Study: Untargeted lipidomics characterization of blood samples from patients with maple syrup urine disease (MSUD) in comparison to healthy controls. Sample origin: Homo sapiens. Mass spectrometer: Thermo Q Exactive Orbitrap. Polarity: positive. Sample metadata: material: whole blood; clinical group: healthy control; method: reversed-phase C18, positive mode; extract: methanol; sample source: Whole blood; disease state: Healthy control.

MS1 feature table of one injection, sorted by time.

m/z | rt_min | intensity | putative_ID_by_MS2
331.0447 | 0.19 | 5.0e7 |
350.0152 | 0.19 | 1.0e7 |
613.1590 | 0.19 | 9.8e6 |
349.0544 | 0.19 | 7.5e6 |
349.0176 | 0.19 | 3.8e6 |
348.0704 | 0.19 | 1.5e6 |
346.0095 | 0.19 | 1.5e6 |
353.0250 | 0.21 | 1.2e7 |
132.0770 | 0.21 | 1.1e7 |
375.0061 | 0.21 | 6.4e6 |
369.0013 | 0.21 | 4.0e6 |
359.0317 | 0.21 | 3.8e6 |
137.0459 | 0.21 | 2.9e6 |
371.0368 | 0.21 | 2.2e6 |
147.0766 | 0.21 | 1.9e6 |
355.0209 | 0.21 | 1.7e6 |
387.0107 | 0.21 | 1.6e6 |
346.0475 | 0.21 | 1.3e6 |
371.9972 | 0.21 | 7.1e5 |
156.0771 | 0.21 | 5.8e5 |
387.9714 | 0.21 | 5.1e5 |
144.1021 | 0.23 | 2.8e7 |
162.1127 | 0.23 | 2.4e7 | C7H16NO3+
241.1550 | 0.23 | 1.4e7 |
204.1234 | 0.23 | 8.5e6 | C9H18NO4+
160.1335 | 0.23 | 7.0e6 |
229.1551 | 0.23 | 7.0e6 |
146.1178 | 0.23 | 5.0e6 |
170.0330 | 0.23 | 3.2e6 |
218.1391 | 0.23 | 2.5e6 |
207.0146 | 0.23 | 1.1e6 |
428.9362 | 0.23 | 9.4e5 |
201.9340 | 0.23 | 8.8e5 |
185.9601 | 0.23 | 7.3e5 |
164.1284 | 0.23 | 6.2e5 |
424.9664 | 0.23 | 4.9e5 |
245.9544 | 0.23 | 4.0e5 |
182.0580 | 0.25 | 1.7e7 |
156.0423 | 0.25 | 1.2e7 |
166.0840 | 0.25 | 3.4e6 |
276.9021 | 0.25 | 2.8e6 |
196.8781 | 0.25 | 2.2e6 |
200.0686 | 0.25 | 2.1e6 |
140.0684 | 0.25 | 1.8e6 |
260.9283 | 0.25 | 1.5e6 |
268.8317 | 0.25 | 1.4e6 |
285.1003 | 0.25 | 1.4e6 |
279.1108 | 0.25 | 1.3e6 |
278.8995 | 0.25 | 1.2e6 |
270.8289 | 0.25 | 1.1e6 |
150.9771 | 0.25 | 9.4e5 |
152.0224 | 0.25 | 9.4e5 |
158.0405 | 0.25 | 8.7e5 |
296.0663 | 0.25 | 8.2e5 |
277.1051 | 0.25 | 8.2e5 |
180.9041 | 0.25 | 8.1e5 |
222.9884 | 0.25 | 7.5e5 |
314.9831 | 0.25 | 6.7e5 |
192.0148 | 0.25 | 6.4e5 |
207.9888 | 0.25 | 5.4e5 |
262.9255 | 0.25 | 5.3e5 |
450.8093 | 0.25 | 4.8e5 |
174.8961 | 0.25 | 4.7e5 |
192.0399 | 0.25 | 4.4e5 |
292.8758 | 0.27 | 5.5e6 |
294.8734 | 0.27 | 3.0e6 |
166.9510 | 0.27 | 2.0e6 |
212.8520 | 0.27 | 2.0e6 |
268.9986 | 0.27 | 1.8e6 |
186.9955 | 0.27 | 1.4e6 |
456.8821 | 0.27 | 1.3e6 |
554.8592 | 0.27 | 1.2e6 |
310.8473 | 0.27 | 1.1e6 |
448.9787 | 0.27 | 9.4e5 |
330.9572 | 0.27 | 8.6e5 |
556.8571 | 0.27 | 8.0e5 |
374.8790 | 0.27 | 7.8e5 |
346.9310 | 0.27 | 7.4e5 |
538.8854 | 0.27 | 6.8e5 |
458.8796 | 0.27 | 5.8e5 |
358.9050 | 0.27 | 5.2e5 |
510.9389 | 0.27 | 4.9e5 |
392.8502 | 0.27 | 4.5e5 |
241.9983 | 0.27 | 4.5e5 |
526.9122 | 0.27 | 4.5e5 |
165.9669 | 0.27 | 4.4e5 |
195.0879 | 0.27 | 4.4e5 |
242.9620 | 0.27 | 4.3e5 |
316.9203 | 0.29 | 2.9e7 |
218.9433 | 0.29 | 2.1e7 |
300.9463 | 0.29 | 2.1e7 |
332.8941 | 0.29 | 1.5e7 |
398.9234 | 0.29 | 1.2e7 |
414.8972 | 0.29 | 1.1e7 |
496.9004 | 0.29 | 9.3e6 |
284.9724 | 0.29 | 8.8e6 |
480.9266 | 0.29 | 7.5e6 |
512.8745 | 0.29 | 6.5e6 |
382.9495 | 0.29 | 6.5e6 |
202.9694 | 0.29 | 5.0e6 |
578.9034 | 0.29 | 5.0e6 |
176.8754 | 0.29 | 5.0e6 |
464.9527 | 0.29 | 3.2e6 |
562.9296 | 0.29 | 3.1e6 |
676.8801 | 0.29 | 2.8e6 |
160.9015 | 0.29 | 2.6e6 |
528.8484 | 0.29 | 2.3e6 |
660.9062 | 0.29 | 2.1e6 |
366.9756 | 0.29 | 1.9e6 |
472.8561 | 0.29 | 1.7e6 |
308.8498 | 0.29 | 1.7e6 |
774.8568 | 0.29 | 1.6e6 |
758.8829 | 0.29 | 1.5e6 |
274.9096 | 0.29 | 1.4e6 |
570.8330 | 0.29 | 1.4e6 |
488.8300 | 0.29 | 1.3e6 |
790.8305 | 0.29 | 1.3e6 |
340.8815 | 0.29 | 1.1e6 |
546.9557 | 0.29 | 1.1e6 |
572.8309 | 0.29 | 1.0e6 |
490.8275 | 0.29 | 1.0e6 |
258.9359 | 0.29 | 9.9e5 |
644.9323 | 0.29 | 9.7e5 |
178.8735 | 0.29 | 9.7e5 |
356.8553 | 0.29 | 9.2e5 |
586.8071 | 0.29 | 8.4e5 |
872.8336 | 0.29 | 8.3e5 |
324.9076 | 0.29 | 8.1e5 |
432.8692 | 0.29 | 8.0e5 |
652.8360 | 0.29 | 7.9e5 |
856.8598 | 0.29 | 7.9e5 |
438.8584 | 0.29 | 7.8e5 |
742.9090 | 0.29 | 7.7e5 |
668.8095 | 0.29 | 7.5e5 |
588.8050 | 0.29 | 7.2e5 |
390.8528 | 0.29 | 6.7e5 |
840.8857 | 0.29 | 6.1e5 |
144.9275 | 0.29 | 6.1e5 |
888.8074 | 0.29 | 6.1e5 |
750.8122 | 0.29 | 5.9e5 |
670.8091 | 0.29 | 5.9e5 |
636.8620 | 0.29 | 5.9e5 |
634.8122 | 0.29 | 5.8e5 |
874.8327 | 0.29 | 5.3e5 |
290.8836 | 0.29 | 5.3e5 |
520.8617 | 0.29 | 5.1e5 |
752.8112 | 0.29 | 5.0e5 |
536.8355 | 0.29 | 5.0e5 |
422.8845 | 0.29 | 5.0e5 |
654.8352 | 0.29 | 5.0e5 |
454.8322 | 0.29 | 4.9e5 |
618.8382 | 0.29 | 4.9e5 |
320.9161 | 0.29 | 4.8e5 |
734.8383 | 0.29 | 4.6e5 |
360.9457 | 0.29 | 4.5e5 |
504.8040 | 0.29 | 4.4e5 |
716.8152 | 0.29 | 4.3e5 |
858.8585 | 0.29 | 4.2e5 |
214.8501 | 0.29 | 4.2e5 |
768.7860 | 0.29 | 4.1e5 |
954.8366 | 0.29 | 4.0e5 |
602.8639 | 0.29 | 4.0e5 |
234.9172 | 0.31 | 1.7e7 |
594.8773 | 0.31 | 5.8e6 |
138.9383 | 0.31 | 4.9e6 |
610.8512 | 0.31 | 3.8e6 |
692.8539 | 0.31 | 2.6e6 |
430.8713 | 0.31 | 2.1e6 |
626.8249 | 0.31 | 1.3e6 |
708.8276 | 0.31 | 1.2e6 |
530.8462 | 0.31 | 9.7e5 |
710.8263 | 0.31 | 6.6e5 |
137.9436 | 0.31 | 6.6e5 |
792.8293 | 0.31 | 6.5e5 |
407.1831 | 0.31 | 6.2e5 |
806.8044 | 0.31 | 5.9e5 |
628.8237 | 0.31 | 5.8e5 |
336.8899 | 0.31 | 4.4e5 |
439.2093 | 0.33 | 6.5e5 |
590.2856 | 0.33 | 4.9e5 |
298.1779 | 0.33 | 4.1e5 |
351.1932 | 0.38 | 6.2e5 |
409.2715 | 0.40 | 5.3e5 |
421.1987 | 0.42 | 2.4e6 |
286.1438 | 0.46 | 4.7e5 |
453.1674 | 0.50 | 1.3e7 |
432.2382 | 0.50 | 9.0e5 |
473.2648 | 0.53 | 1.0e6 |
381.2514 | 0.55 | 5.0e5 |
387.1932 | 0.59 | 5.5e5 |
425.1490 | 0.59 | 4.8e5 |
415.2116 | 0.61 | 3.5e6 |
405.2042 | 0.61 | 4.7e5 |
184.0819 | 0.66 | 4.1e5 |
616.1772 | 0.81 | 2.8e6 |
676.2345 | 0.81 | 7.8e5 |
372.3108 | 0.87 | 6.7e5 |
230.2481 | 0.90 | 1.6e6 |
380.2563 | 0.98 | 2.7e6 |
468.3090 | 0.98 | 1.7e6 | LPC 14:0, C22H46NO7P [M+H]+
398.3268 | 1.03 | 4.8e5 | C23H44NO4+
498.2830 | 1.07 | 4.8e5 |
374.3267 | 1.09 | 6.3e5 |
436.2826 | 1.09 | 6.0e5 |
382.2718 | 1.11 | 1.3e6 |
494.3244 | 1.11 | 1.1e6 |
640.3459 | 1.11 | 4.9e5 |
424.3421 | 1.16 | 6.3e6 | C25H46NO4+
448.3420 | 1.16 | 4.3e5 | C27H46NO4+
568.3399 | 1.20 | 4.5e5 |
393.2400 | 1.20 | 4.5e5 | C19H38O6P+
544.3399 | 1.22 | 5.0e6 |
482.3243 | 1.22 | 1.2e6 |
524.2984 | 1.22 | 1.1e6 |
520.3400 | 1.24 | 1.9e7 |
558.2957 | 1.24 | 1.2e6 |
542.3220 | 1.24 | 9.4e5 |
578.3931 | 1.24 | 4.0e5 |
502.2928 | 1.29 | 7.6e6 |
478.2928 | 1.29 | 3.1e6 |
332.3310 | 1.29 | 5.6e5 | C23H42N [M]+
666.4334 | 1.31 | 8.7e5 |
450.3575 | 1.31 | 4.8e5 | C27H48NO4+
400.3418 | 1.33 | 2.3e7 | C23H46NO4+
528.3078 | 1.35 | 1.1e6 | LPE 22:5, C27H46NO7P [M+H]+
153.1387 | 1.35 | 6.5e5 | C9H17N2+
139.1230 | 1.35 | 6.4e5 | C8H15N2+
130.1592 | 1.35 | 5.4e5 |
452.2770 | 1.35 | 4.2e5 |
546.3550 | 1.37 | 1.8e6 | C28H53NO7P+
328.3207 | 1.37 | 1.1e6 | C20H42NO2+
548.3169 | 1.37 | 9.4e5 |
1095.6275 | 1.37 | 9.1e5 |
1013.6524 | 1.39 | 8.6e5 | C48H100N2NaO14P2+
258.2789 | 1.39 | 8.1e5 |
313.2733 | 1.39 | 4.1e5 | C19H37O3+
496.3391 | 1.42 | 1.8e8 |
426.3571 | 1.42 | 2.4e7 |
518.3213 | 1.42 | 7.0e6 |
534.2952 | 1.42 | 4.6e6 |
991.6708 | 1.42 | 4.3e6 | C48H101N2O14P2+
554.3922 | 1.42 | 3.3e6 |
1111.5077 | 1.42 | 7.2e5 |
580.3603 | 1.42 | 5.2e5 |
526.3133 | 1.44 | 4.2e7 |
594.3757 | 1.44 | 2.4e6 |
601.3339 | 1.44 | 1.2e6 |
548.2954 | 1.44 | 1.0e6 |
341.3045 | 1.44 | 9.1e5 |
583.3230 | 1.44 | 7.3e5 |
468.3889 | 1.44 | 4.6e5 |
504.3079 | 1.44 | 4.5e5 | LPE 20:3, C25H46NO7P [M+H]+
454.2922 | 1.46 | 2.7e7 | LPE 16:0, C21H44NO7P [M+H]+
624.3499 | 1.46 | 3.3e6 | C29H55NO11P+
284.3307 | 1.46 | 2.5e6 |
610.3341 | 1.46 | 8.1e5 | C28H53NO11P+
414.3573 | 1.46 | 7.2e5 | CAR 17:0, C24H47NO4 [M+H]+
476.2743 | 1.46 | 5.8e5 |
522.3550 | 1.48 | 2.3e7 |
402.3574 | 1.48 | 8.2e6 |
544.3368 | 1.48 | 1.1e6 | LPC 18:1, C26H52NO7P [M+Na]+
464.3132 | 1.48 | 9.6e5 |
560.3111 | 1.48 | 9.2e5 |
580.4076 | 1.48 | 5.9e5 |
372.3469 | 1.50 | 2.2e6 |
552.3290 | 1.50 | 7.9e5 |
452.3731 | 1.50 | 5.1e5 |
480.3084 | 1.54 | 1.2e7 | LPE 18:1, C23H46NO7P [M+H]+
482.3603 | 1.54 | 6.0e6 | C24H53NO6P+
480.3438 | 1.54 | 2.5e6 |
652.3815 | 1.54 | 1.5e6 |
636.4230 | 1.54 | 7.5e5 |
421.2711 | 1.54 | 4.5e5 |
504.3421 | 1.54 | 4.3e5 |
530.3240 | 1.57 | 2.8e6 | LPE 22:4, C27H48NO7P [M+H]+
388.2878 | 1.57 | 8.1e5 |
570.4569 | 1.57 | 5.0e5 |
510.3555 | 1.59 | 2.6e6 |
526.4309 | 1.59 | 6.1e5 |
548.3708 | 1.59 | 4.3e5 |
336.3259 | 1.59 | 4.0e5 | C22H42NO+
438.2977 | 1.61 | 1.3e7 |
650.4386 | 1.61 | 2.2e6 |
482.4048 | 1.61 | 6.4e5 |
580.3608 | 1.61 | 4.8e5 |
508.3761 | 1.63 | 2.6e6 |
680.4128 | 1.63 | 5.9e5 |
468.3085 | 1.63 | 4.6e5 | LPE 17:0, C22H46NO7P [M+H]+
330.3364 | 1.65 | 5.3e6 |
416.3732 | 1.65 | 5.2e5 |
438.3785 | 1.65 | 4.9e5 | C23H52NO6+
428.3732 | 1.67 | 1.8e7 |
464.3135 | 1.67 | 3.2e6 | LPE O-18:2, C23H46NO6P [M+H]+
466.3300 | 1.67 | 7.3e5 |
902.5377 | 1.72 | 4.2e5 |
524.3706 | 1.74 | 1.1e8 |
546.3525 | 1.74 | 1.6e7 |
562.3265 | 1.74 | 5.3e6 |
582.4235 | 1.74 | 3.4e6 |
566.3815 | 1.74 | 6.8e5 |
1139.5395 | 1.74 | 5.3e5 |
584.4729 | 1.74 | 4.9e5 |
564.3658 | 1.74 | 4.3e5 | C28H55NO8P+
622.4071 | 1.76 | 1.6e6 | C31H61NO9P [M]+
892.5166 | 1.76 | 5.9e5 |
540.4466 | 1.76 | 5.2e5 |
608.3916 | 1.76 | 4.1e5 |
678.4697 | 1.76 | 4.0e5 |
874.5064 | 1.78 | 5.5e5 |
496.4202 | 1.78 | 5.3e5 |
452.3131 | 1.78 | 5.0e5 |
482.3239 | 1.80 | 1.4e7 |
430.3888 | 1.80 | 1.3e7 |
580.3604 | 1.80 | 7.2e5 | C28H55NO9P+
550.3864 | 1.80 | 5.7e5 | LPC 20:1, C28H56NO7P [M+H]+
452.3941 | 1.80 | 4.6e5 |
876.5221 | 1.83 | 3.9e6 |
400.3783 | 1.83 | 3.1e6 |
703.5380 | 1.83 | 5.6e5 |
846.5480 | 1.85 | 1.7e6 |
806.5527 | 1.85 | 1.5e6 | C42H81NO11P+
904.5537 | 1.85 | 9.4e5 |
664.4542 | 1.85 | 4.9e5 |
650.4387 | 1.85 | 4.4e5 |
654.3314 | 1.87 | 1.1e7 |
695.3579 | 1.87 | 5.7e6 |
256.2633 | 1.87 | 7.5e5 |
444.4046 | 1.87 | 5.1e5 |
510.3918 | 1.89 | 2.3e6 | LPC O-18:0, C26H56NO6P [M+H]+
804.5009 | 1.89 | 1.2e6 |
678.4700 | 1.89 | 1.0e6 | C35H69NO9P+
608.3919 | 1.89 | 4.5e5 |
564.3658 | 1.91 | 7.0e5 |
466.3292 | 1.93 | 1.2e7 |
830.5162 | 1.93 | 7.4e5 |
858.5115 | 1.95 | 8.1e5 |
717.5536 | 1.95 | 4.6e5 |
860.5273 | 1.98 | 3.8e6 |
830.5531 | 1.98 | 2.9e6 |
832.5680 | 1.98 | 2.6e6 |
715.5378 | 1.98 | 5.8e5 |
788.5063 | 2.00 | 2.1e6 |
592.3971 | 2.00 | 8.5e5 |
888.5582 | 2.00 | 7.5e5 |
828.5372 | 2.00 | 6.3e5 |
842.5162 | 2.00 | 5.6e5 |
886.5433 | 2.00 | 5.3e5 |
358.3677 | 2.02 | 1.2e7 | C22H48NO2+
594.4131 | 2.02 | 5.4e5 |
820.5328 | 2.04 | 1.4e6 |
552.4021 | 2.04 | 5.8e5 | LPC 20:0, C28H58NO7P [M+H]+
786.4907 | 2.06 | 5.8e5 |
363.2526 | 2.06 | 5.5e5 |
620.4281 | 2.06 | 4.7e5 | PC 24:1, C32H62NO8P [M+H]+
812.5403 | 2.08 | 7.5e6 |
874.5795 | 2.08 | 1.5e6 |
608.4281 | 2.08 | 1.0e6 |
834.5824 | 2.08 | 8.8e5 |
856.5690 | 2.08 | 6.6e5 |
594.4928 | 2.08 | 4.3e5 |
852.5367 | 2.08 | 4.2e5 |
552.3661 | 2.08 | 4.1e5 |
638.5196 | 2.08 | 4.1e5 | C34H72NO9+
790.5582 | 2.10 | 5.1e7 | C42H81NO10P+
844.5323 | 2.10 | 3.8e6 |
848.6111 | 2.10 | 3.1e6 | C49H86NO8P [M+H]+
828.5102 | 2.10 | 1.5e6 |
842.5526 | 2.10 | 4.7e5 |
832.5315 | 2.12 | 1.9e6 |
814.5214 | 2.12 | 1.3e6 |
284.2945 | 2.12 | 9.7e5 |
770.4958 | 2.12 | 6.4e5 |
870.5484 | 2.12 | 5.2e5 |
550.4674 | 2.12 | 4.1e5 | C30H64NO7+
816.5731 | 2.15 | 6.2e6 |
748.5116 | 2.15 | 3.7e6 |
838.5564 | 2.15 | 8.7e5 |
385.3461 | 2.15 | 6.7e5 |
796.5110 | 2.15 | 5.2e5 |
841.6406 | 2.15 | 4.5e5 |
846.5880 | 2.15 | 4.2e5 |
401.3410 | 2.17 | 3.2e7 | C27H45O2+
788.5425 | 2.17 | 6.9e6 |
774.5270 | 2.17 | 3.0e6 |
367.3357 | 2.17 | 2.9e6 |
858.5841 | 2.17 | 2.0e6 |
839.6278 | 2.17 | 7.0e5 |
310.3101 | 2.17 | 6.0e5 |
814.5578 | 2.19 | 4.0e6 |
622.4436 | 2.19 | 1.7e6 | PC 24:0, C32H64NO8P [M+H]+
860.5989 | 2.19 | 1.3e6 |
804.5736 | 2.19 | 1.0e6 |
872.5624 | 2.19 | 5.4e5 |
743.5693 | 2.19 | 4.0e5 |
816.5367 | 2.21 | 3.1e6 |
416.3730 | 2.21 | 7.1e5 |
746.4956 | 2.21 | 5.1e5 |
772.5119 | 2.23 | 1.9e6 |
826.5218 | 2.23 | 1.7e6 |
336.3257 | 2.23 | 1.5e6 | C22H41NO [M+H]+
